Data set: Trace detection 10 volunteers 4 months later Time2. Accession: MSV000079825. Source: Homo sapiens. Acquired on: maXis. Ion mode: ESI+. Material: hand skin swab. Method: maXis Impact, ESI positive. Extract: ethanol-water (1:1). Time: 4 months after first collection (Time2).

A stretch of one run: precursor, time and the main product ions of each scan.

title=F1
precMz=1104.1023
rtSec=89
peak_mz,Intensity
181.0806,138
183.0978,999
184.0981,236
185.1149,149
357.2441,109
428.8581,133
487.0971,109
624.6085,166
694.9190,95
703.0272,106
760.9478,98
781.5242,138
833.0142,122
846.4111,103
880.3622,106
943.9843,285
944.9553,117
1006.9789,138

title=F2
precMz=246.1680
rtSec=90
peak_mz,Intensity
95.0792,258
121.0858,224
142.0886,241
146.9984,327
166.0705,373
169.0176,344
172.1106,235
181.0541,258
187.0970,321
205.0931,304
209.1143,241
223.0230,299
227.0624,218
229.0973,321
229.1214,276
229.2027,218
229.9988,402
246.1693,999

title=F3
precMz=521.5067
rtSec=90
peak_mz,Intensity
149.0954,456
205.0942,543
223.0943,456
245.0666,482
269.0230,517
293.1721,517
303.9039,517
306.9055,491
364.8755,464
391.9601,517
395.4865,631
442.0101,570
463.1014,482
489.4895,447
493.2703,447
498.4799,999
499.0052,762
507.4958,543

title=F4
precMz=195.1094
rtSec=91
peak_mz,Intensity
92.9661,271
97.9888,345
103.9477,493
109.9655,296
118.0327,321
128.0150,314
130.9637,345
133.0858,234
134.0403,376
136.0684,999
154.0793,339
154.9898,265
174.0402,426
177.0118,327
180.0967,395
182.1161,321
184.0550,370
195.1057,401

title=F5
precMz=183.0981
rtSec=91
peak_mz,Intensity
85.0647,85
95.0890,75
111.0241,72
113.9654,143
125.1067,74
125.9920,70
133.0307,88
140.9546,70
141.9584,183
142.9535,76
143.9611,147
159.9704,176
159.9899,75
161.9725,80
167.0698,87
177.9834,76
179.0007,73
183.0977,999

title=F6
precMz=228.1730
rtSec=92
peak_mz,Intensity
113.0866,208
114.0887,548
118.0856,243
119.0881,223
135.1116,227
151.0802,223
157.0781,239
163.9385,212
167.0637,266
169.0797,235
181.9497,313
183.1107,999
187.0344,215
198.9493,262
209.1575,392
209.1806,215
211.1112,215
228.1738,556

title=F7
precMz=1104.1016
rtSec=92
peak_mz,Intensity
107.9587,106
141.0278,106
179.0806,90
181.0729,92
183.0975,999
183.1260,185
184.0982,98
185.1042,110
341.9769,85
524.7286,117
600.7036,90
677.4084,106
719.9456,92
787.3717,102
874.5850,125
943.9644,98
1038.2012,108
1061.0129,106

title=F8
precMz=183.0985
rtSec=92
peak_mz,Intensity
97.9669,128
113.9667,110
124.0671,56
125.0594,72
141.9560,219
142.0863,53
143.9531,102
150.0229,58
155.0692,55
156.1093,48
156.9809,60
159.9666,311
161.9660,60
165.0862,48
170.1035,55
172.0741,62
172.9524,48
183.0993,999

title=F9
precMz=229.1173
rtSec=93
peak_mz,Intensity
84.0435,221
114.0899,294
115.0843,325
118.0821,235
136.9524,221
138.0867,362
139.0754,289
145.9541,353
147.9507,249
156.9883,258
163.9615,411
181.9498,262
183.0790,240
183.1143,891
185.1290,294
199.0111,235
203.9406,244
229.1164,999

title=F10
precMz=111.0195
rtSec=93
peak_mz,Intensity
79.0171,999
87.0130,335
87.0661,452
88.0228,328
91.9290,262
97.9889,365
99.0104,481
100.0125,481
100.0704,372
109.0159,452

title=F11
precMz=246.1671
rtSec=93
peak_mz,Intensity
85.0281,447
114.0878,391
121.0946,363
135.0562,391
160.9782,286
168.1030,419
170.9638,307
183.1060,384
187.1005,259
195.0610,280
199.0645,335
201.0942,328
201.1393,307
209.1461,293
227.0896,321
228.1645,398
229.1094,356
246.1705,999

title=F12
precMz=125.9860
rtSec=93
peak_mz,Intensity
84.9600,999
88.0233,279
88.0419,603
97.0279,423
100.0346,414
107.9443,153
125.9831,486

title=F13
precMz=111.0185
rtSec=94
peak_mz,Intensity
79.0147,999
87.0033,563
88.0016,793
88.0234,936
88.0812,159
92.0053,531
97.0250,801
99.0121,452
99.0398,349
99.9769,349
100.0133,951
100.0943,87
102.0310,555
106.0134,547
109.0159,436
109.0359,420

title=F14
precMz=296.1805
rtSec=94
peak_mz,Intensity
111.0829,153
146.0012,207
148.9935,180
157.9599,184
170.0231,199
183.0968,999
184.0902,207
186.0912,218
188.0647,195
234.2044,145
236.9382,188
238.9952,264
251.9911,264
257.2456,291
261.1172,138
268.9253,203
278.1413,149
291.0905,218

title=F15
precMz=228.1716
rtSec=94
peak_mz,Intensity
83.0484,182
84.0399,160
99.0418,123
114.0894,337
115.0859,131
118.0840,323
141.9618,128
145.9315,128
149.0567,150
163.9691,134
168.0694,158
183.1126,999
186.9573,254
187.9992,142
205.9978,136
209.9816,182
211.1115,136
228.1736,139

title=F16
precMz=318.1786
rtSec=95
peak_mz,Intensity
99.0794,351
102.0572,450
163.0275,324
170.0594,357
188.0721,999
189.0786,688
198.9213,490
203.0604,364
204.8767,291
205.0939,715
206.0947,331
214.1317,377
235.0671,298
247.1336,344
249.0646,311
259.1143,318
259.1624,324
272.1234,298

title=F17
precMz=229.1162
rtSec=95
peak_mz,Intensity
84.0435,279
89.0608,155
114.0900,170
115.0847,165
116.0900,293
118.0829,502
128.9536,167
145.9518,177
162.0051,165
163.9402,218
169.0384,148
183.1124,582
184.1216,369
186.9586,281
207.1420,150
210.0624,150
211.1079,162
229.1175,999

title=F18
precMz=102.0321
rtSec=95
peak_mz,Intensity
79.0178,796
79.9688,53
82.1044,61
84.9583,169
88.0225,999
88.0625,40
89.0401,115
91.0096,58
91.0299,115
94.0458,77
97.0273,240

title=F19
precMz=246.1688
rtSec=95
peak_mz,Intensity
84.9693,230
85.1032,310
114.0857,234
118.0869,369
133.1043,149
181.0516,117
187.0946,248
199.0196,203
199.0617,261
203.7843,112
205.0990,220
206.9701,211
208.0165,239
210.0162,230
211.1397,211
217.0774,261
229.1119,252
246.1678,999

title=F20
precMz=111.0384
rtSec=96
peak_mz,Intensity
79.0169,488
87.0011,275
89.0007,450
90.0038,519
91.0229,420
96.0111,839
99.0161,511
99.8953,99
100.0167,435
102.0327,999
111.0360,458

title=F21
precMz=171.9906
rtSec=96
peak_mz,Intensity
82.9795,239
84.9595,507
88.9500,224
109.1012,278
114.0956,619
116.9671,263
125.1023,312
127.0666,161
131.9267,93
135.0747,112
141.9796,122
142.0271,239
148.0137,156
150.0137,999
155.0667,258
155.1163,97
170.0528,331

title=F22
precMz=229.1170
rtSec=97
peak_mz,Intensity
86.0921,427
114.1070,209
115.0858,197
118.0834,252
123.1157,175
129.9953,178
143.1131,184
145.0145,191
145.9603,181
162.0102,169
169.0151,172
183.1130,999
186.9867,203
187.0508,169
189.1307,200
193.1190,221
211.1115,304
229.1186,602

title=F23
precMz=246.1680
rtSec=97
peak_mz,Intensity
85.0280,409
135.1140,451
139.0496,326
143.1297,395
144.0957,305
157.0532,409
169.0798,368
181.0757,319
183.0279,347
184.0957,409
187.0942,451
188.0707,895
188.9145,312
189.1225,326
217.0774,312
221.9545,500
230.1409,381
246.1691,999

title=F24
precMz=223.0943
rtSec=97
peak_mz,Intensity
94.0593,559
97.9692,677
120.0762,591
130.0271,623
136.0874,591
141.9613,999
149.0518,419
159.9688,591
166.0864,580
177.1047,526
178.1099,387
183.1034,698
193.0898,634
198.9579,505
199.9725,408
199.9979,634
200.9721,548
207.1105,569

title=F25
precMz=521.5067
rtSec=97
peak_mz,Intensity
87.0439,369
169.0151,377
205.0961,410
207.1047,434
224.0170,467
246.9147,442
248.9234,442
337.1071,581
338.1053,401
358.6791,336
363.2050,328
403.1304,336
442.4749,360
449.2661,328
480.4876,369
498.4944,434
507.5045,999
512.0416,401

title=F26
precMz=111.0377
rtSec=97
peak_mz,Intensity
79.0169,999
82.0197,508
88.0270,579
91.0248,508
91.0742,272
97.0102,605
98.8794,605
99.0121,193
109.0409,482

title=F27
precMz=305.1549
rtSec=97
peak_mz,Intensity
137.0559,219
166.0681,279
178.1072,232
183.1114,206
240.9962,244
246.0273,214
246.0960,227
262.9923,257
263.9453,180
264.0488,201
268.2730,214
269.0167,189
277.0736,266
279.0349,189
283.0285,283
303.1656,193
303.2034,189
305.1532,999

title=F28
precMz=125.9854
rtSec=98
peak_mz,Intensity
84.9586,999
94.0381,315
98.0618,210
102.0290,600
102.9740,290
115.9983,172
124.0516,63
125.9864,189

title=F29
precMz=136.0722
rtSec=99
peak_mz,Intensity
96.0287,76
118.9449,118
124.0583,199
136.0741,999

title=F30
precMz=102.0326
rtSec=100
peak_mz,Intensity
78.9222,129
78.9540,117
79.0165,774
80.0151,103
82.0233,142
84.9577,97
87.9150,42
88.0227,999
88.0887,24
89.0176,105
89.0814,47
91.0281,144
91.8794,44
97.0251,245
99.8635,26
99.9457,49
100.0286,123
